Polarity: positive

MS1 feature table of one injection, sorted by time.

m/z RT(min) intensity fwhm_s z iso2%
353.270 10.78 3.9e1 3 - -
155.002 10.78 2.7e1 8 - -
111.520 10.79 2.1e1 4 - -
111.524 10.80 2.8e1 12 - -
335.269 10.80 1.6e1 5 - -
731.283 10.80 8.1e0 4 - -
366.382 10.80 6.1e0 5 - -
113.016 10.81 1.9e1 16 - -
185.993 10.82 9.1e0 3 - -
112.960 10.82 1.0e1 8 - -
143.962 10.85 2.5e1 9 - -
127.968 10.85 7.1e0 5 - -
243.894 10.87 1.0e1 8 - -
110.525 10.87 8.1e0 5 - -
519.332 10.88 2.8e1 4 - -
101.013 10.88 6.3e0 4 - -
102.015 10.88 5.6e0 2 - -
100.510 10.89 3.9e1 37 - -
130.970 10.89 2.9e1 11 - -
185.989 10.89 8.1e0 4 - -
115.965 10.90 2.7e1 10 - -
159.970 10.90 1.2e1 9 - -
186.964 10.91 3.6e1 7 - -
241.888 10.91 2.0e1 12 - -
182.983 10.92 2.8e1 8 - -
130.010 10.92 1.0e1 6 - -
128.955 10.93 3.4e1 19 - -
144.995 10.93 5.1e0 2 - -
241.894 10.94 1.8e1 6 - -
101.509 10.94 8.1e0 5 - -
142.998 10.94 7.1e0 5 - -
186.966 10.95 3.2e1 4 - -
114.015 10.95 6.1e0 4 - -
153.981 10.97 8.1e0 5 - -
282.929 10.97 6.1e0 3 - -
101.010 10.98 6.1e0 4 - -
112.520 10.99 1.9e1 11 - -
137.966 10.99 5.1e0 5 - -
114.973 11.00 7.5e0 5 - -
184.988 11.01 2.6e1 8 - -
130.970 11.02 2.4e1 9 - -
130.965 11.03 2.3e1 5 - -
236.936 11.03 6.1e0 6 - -
101.076 11.04 1.0e1 5 - -
125.968 11.04 8.1e0 5 - -
115.969 11.05 2.7e1 8 - -
139.991 11.06 3.1e1 11 - -
487.255 11.07 4.1e1 9 - -
559.188 11.07 1.7e1 7 - -
527.247 11.07 1.7e1 4 - -
300.981 11.08 7.1e0 4 - -
112.523 11.09 2.5e1 7 - -
335.267 11.09 8.1e0 4 - -
505.261 11.09 4.8e1 6 - -
142.969 11.09 1.2e1 3 - -
291.200 11.09 9.4e0 6 - -
186.962 11.10 2.5e1 3 - -
102.091 11.10 1.1e1 9 - -
223.991 11.12 9.6e0 3 - -
159.975 11.13 9.1e0 4 - -
278.228 11.14 2.1e1 4 - -
619.265 11.15 1.3e1 2 - -
186.966 11.15 3.5e1 10 - -
452.250 11.15 2.0e1 3 - -
288.632 11.15 1.2e1 3 - -
139.994 11.16 2.8e1 6 - -
143.965 11.16 2.2e1 4 - -
126.966 11.16 8.1e0 3 - -
523.815 11.16 5.1e0 4 - -
140.997 11.17 1.7e1 4 - -
158.008 11.17 1.3e1 5 - -
130.006 11.18 1.0e1 4 - -
165.987 11.18 6.1e0 5 - -
158.964 11.19 5.0e1 33 - -
115.967 11.19 2.4e1 14 - -
100.016 11.19 1.1e1 5 - -
243.889 11.20 9.1e0 7 - -
128.952 11.21 2.6e1 8 - -
497.323 11.22 2.1e1 4 - -
635.213 11.23 2.7e1 4 - -
113.018 11.23 1.7e1 20 - -
355.285 11.23 7.1e0 6 - -
487.258 11.24 2.6e1 4 - -
114.970 11.24 1.2e1 8 - -
101.073 11.24 1.1e1 7 - -
288.640 11.24 9.1e0 5 - -
245.886 11.24 7.1e0 5 - -
632.197 11.25 2.3e1 4 - -
562.290 11.25 1.5e1 4 - -
532.355 11.26 1.3e1 4 - -
580.285 11.26 2.4e1 10 - -
100.013 11.26 1.2e1 3 - -
130.969 11.27 2.1e1 6 - -
102.094 11.28 8.8e0 5 - -
102.129 11.29 8.1e0 5 - -
639.202 11.29 7.1e0 6 - -
335.158 11.29 6.1e0 6 - -
130.009 11.29 6.1e0 6 - -
505.263 11.30 3.0e1 4 - -
353.279 11.31 4.0e1 6 - -
